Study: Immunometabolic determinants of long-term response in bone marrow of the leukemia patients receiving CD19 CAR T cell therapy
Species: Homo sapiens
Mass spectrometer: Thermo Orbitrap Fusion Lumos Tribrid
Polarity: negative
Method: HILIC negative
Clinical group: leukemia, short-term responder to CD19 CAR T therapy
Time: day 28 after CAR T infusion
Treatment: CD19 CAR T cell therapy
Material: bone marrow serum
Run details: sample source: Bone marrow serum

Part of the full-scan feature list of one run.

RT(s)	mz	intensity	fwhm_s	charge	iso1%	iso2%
537	337.063	1.2e6	2	-	-	-
537	359.045	1.2e6	2	-	-	-
537	250.031	8.1e5	3	1	8	-
537	323.097	3.2e5	3	-	-	-
537	345.079	1.8e5	3	-	-	-
537	332.034	1.7e5	3	-	-	-
537	266.005	1.0e5	3	-	-	-
537	231.024	7.8e4	2	-	-	-
537	362.071	6.9e4	2	-	-	-
537	229.046	6.7e4	3	-	-	-
537	168.028	1.0e6	3	1	4	-
537	228.049	3.7e5	3	-	-	-
537	357.035	1.2e5	2	-	-	-
537	244.014	7.9e4	3	-	-	-
537	261.016	6.7e4	2	-	-	-
537	114.028	6.7e4	3	-	-	-
537	245.114	6.6e4	3	-	-	-
538	191.020	1.2e6	3	1	8	-
538	239.034	2.6e5	2	-	-	-
538	267.011	1.8e5	3	-	-	-
538	269.984	1.2e5	2	-	-	-
538	111.009	9.5e4	4	-	-	-
538	168.981	7.2e4	3	-	-	-
538	119.035	3.3e5	46	-	-	-
538	171.066	2.9e5	3	1	12	-
538	707.764	2.7e5	2	2	63	-
538	341.966	1.3e5	15	-	-	-
538	130.087	1.2e5	264	-	-	-
538	135.030	1.0e5	10	-	-	-
538	198.990	8.3e4	5	-	-	-
538	263.950	7.9e4	3	-	-	-
538	339.200	7.8e4	14	-	-	-
538	201.124	7.5e4	4	-	-	-
539	236.078	5.2e5	2	-	-	-
539	270.003	4.8e5	20	-	-	-
539	116.928	4.3e5	20	-	-	-
539	160.062	4.1e5	2	-	-	-
539	661.255	3.6e5	2	2	63	-
539	129.056	2.5e5	107	-	-	-
539	416.179	2.5e5	2	-	-	-
539	523.727	2.2e5	2	-	-	-
539	201.136	2.0e5	6	-	-	-
539	116.072	1.6e5	81	-	-	-
539	231.099	9.8e4	2	-	-	-
539	182.043	8.0e4	2	-	-	-
539	318.081	7.6e4	2	-	-	-
540	427.155	1.6e5	2	-	-	-
540	537.256	1.1e5	2	2	63	-
540	154.066	8.1e4	5	-	-	-
540	273.120	7.8e4	2	-	-	-
541	232.925	8.4e5	4	-	-	-
541	154.947	4.0e5	4	-	-	-
541	292.892	1.8e5	4	-	-	-
541	173.957	1.8e5	4	1	12	-
541	256.961	1.6e5	5	-	-	-
541	254.961	1.5e5	5	-	-	-
541	286.912	1.3e5	4	-	-	-
541	307.115	1.2e5	2	-	-	-
541	233.924	1.2e5	4	-	-	-
541	258.047	1.2e5	4	-	-	-
541	234.921	1.1e5	5	-	-	-
541	292.946	1.1e5	4	-	-	-
541	314.928	1.0e5	4	-	-	-
541	328.028	9.4e4	4	-	-	-
541	310.902	8.9e4	4	-	-	-
541	276.943	7.7e4	5	-	-	-
541	235.954	7.0e4	3	-	-	-
541	217.003	5.2e5	37	-	-	-
541	208.935	4.2e5	4	-	-	-
541	210.931	1.7e5	4	-	-	-
541	232.979	1.5e5	4	-	-	-
541	239.065	1.3e5	3	-	-	-
541	331.114	1.2e5	4	-	-	-
541	194.906	1.0e5	4	-	-	-
541	286.951	9.1e4	3	-	-	-
541	288.909	6.9e4	3	-	-	-
542	174.052	8.3e5	2	-	-	-
542	279.072	2.4e5	3	-	-	-
542	217.083	2.1e5	3	-	-	-
542	278.037	1.6e5	3	-	-	-
543	236.015	2.0e5	4	-	-	-
543	318.018	6.7e4	3	-	-	-
543	356.993	1.0e6	3	1	10	-
543	88.040	4.3e5	4	-	-	-
543	378.975	2.5e5	3	-	-	-
543	229.012	1.8e5	2	-	-	-
543	115.004	1.6e5	6	-	-	-
543	697.266	1.2e5	3	2	62	-
543	458.980	7.0e4	3	-	-	-
543	214.033	6.7e4	4	-	-	-
544	374.979	7.1e5	3	1	10	56
544	355.088	4.1e5	3	1	10	-
544	111.009	1.4e5	7	-	-	-
544	456.983	1.3e5	3	-	-	-
544	194.039	9.1e4	7	-	-	-
544	114.028	8.1e4	7	-	-	-
544	470.671	7.5e4	2	-	-	-
544	113.021	7.4e4	7	-	-	-
544	147.041	1.1e5	6	-	-	-
545	269.076	8.4e4	2	-	-	-
545	186.125	5.8e5	4	1	8	-
545	247.094	3.8e5	3	-	-	-
545	268.128	1.4e5	4	-	-	-
545	396.115	6.9e4	2	-	-	-
546	351.057	8.8e5	3	1	12	-
546	348.001	3.0e5	3	-	-	-
546	612.769	1.5e5	2	-	-	-
546	373.039	1.2e5	3	-	-	-
546	303.083	9.8e4	2	-	-	-
546	256.015	8.9e4	5	-	-	-
546	369.983	7.6e4	3	-	-	-
546	178.296	6.7e4	3	-	-	-
547	300.005	5.8e5	6	1	11	-
547	461.965	3.0e5	6	1	15	-
547	425.998	1.0e5	6	-	-	-
547	484.177	2.0e5	2	-	-	-
547	630.289	1.1e5	2	-	-	-
547	463.954	8.9e4	6	-	-	-
547	543.968	7.5e4	5	-	-	-
548	172.109	3.4e5	3	1	8	-
548	229.083	1.5e5	2	-	-	-
548	266.088	1.5e5	3	-	-	-
548	145.051	9.9e4	25	-	-	-
548	260.089	8.1e4	3	-	-	-
548	632.206	7.3e4	2	-	-	-
549	203.067	4.8e5	3	-	-	-
549	185.057	3.0e5	3	-	-	-
549	225.049	2.2e5	3	-	-	-
549	653.268	1.2e5	2	-	-	-
549	245.984	9.4e4	15	-	-	-
549	159.114	5.5e5	5	1	7	-
549	334.126	1.6e5	2	-	-	-
549	563.212	1.5e5	2	2	43	-
549	215.067	1.3e5	3	-	-	-
549	241.117	1.0e5	5	-	-	-
549	259.093	8.0e4	9	-	-	-
550	289.068	1.1e5	2	-	-	-
550	271.057	1.1e5	2	-	-	-
551	73.030	5.3e5	2	-	-	-
551	171.041	4.2e5	2	1	7	-
551	211.034	1.3e5	2	-	-	-
551	290.099	8.7e4	2	-	-	-
551	296.086	9.0e5	2	1	10	-
551	256.094	2.5e5	3	-	-	-
551	128.035	2.5e5	5	-	-	-
551	303.131	1.5e5	2	-	-	-
551	378.090	1.4e5	3	-	-	-
551	300.120	6.9e4	3	-	-	-
552	233.078	2.1e5	4	-	-	-
552	187.120	8.1e4	4	-	-	-
552	355.088	2.3e5	2	-	-	-
552	337.065	1.3e5	3	-	-	-
553	96.970	5.1e5	16	-	-	-
553	242.176	1.5e5	12	-	-	-
553	309.171	1.4e5	12	1	17	-
553	178.973	1.2e5	14	-	-	-
553	201.026	6.9e4	37	1	23	-
553	293.176	9.9e5	12	1	18	-
553	731.319	7.6e5	2	2	80	-
553	317.110	2.6e5	2	1	9	-
553	236.105	2.3e5	12	1	14	-
553	221.155	1.7e5	12	-	-	-
553	333.059	1.1e5	2	-	-	-
553	263.940	1.1e5	6	-	-	-
553	242.078	8.8e4	2	-	-	-
553	353.073	8.0e4	2	-	-	-
553	316.115	7.2e4	3	-	-	-
554	78.959	2.8e5	16	-	-	-
554	260.089	2.3e5	2	-	-	-
554	217.119	9.8e4	2	-	-	-
555	280.043	1.3e6	3	1	8	9
555	302.025	4.1e5	3	1	7	-
555	201.052	2.9e5	2	1	12	-
555	232.925	1.6e5	5	-	-	-
555	159.023	1.3e5	3	-	-	-
555	241.044	9.5e4	2	-	-	-
555	189.124	7.2e4	3	-	-	-
555	255.108	1.1e6	3	1	8	-
555	369.198	1.0e6	3	1	12	-
555	293.063	2.7e5	3	-	-	-
555	347.216	2.4e5	3	-	-	-
555	156.078	1.9e5	3	-	-	-
555	337.111	1.3e5	3	-	-	-
555	271.081	1.1e5	3	-	-	-
555	174.101	1.0e5	3	-	-	-
555	350.156	1.0e5	2	-	-	-
555	451.202	9.2e4	2	-	-	-
555	331.094	7.5e4	2	-	-	-
556	75.009	3.7e5	132	-	-	-
556	174.954	1.0e5	6	-	-	-
556	155.046	9.0e4	6	-	-	-
556	293.054	7.4e5	2	1	5	-
556	236.023	3.7e5	2	-	-	-
556	227.101	2.4e5	2	-	-	-
556	315.036	1.8e5	2	-	-	-
556	228.063	9.2e4	3	-	-	-
556	200.945	8.7e4	3	-	-	-
556	445.184	8.7e4	2	-	-	-
556	572.281	7.9e4	2	-	-	-
557	111.009	2.4e5	2	-	-	-
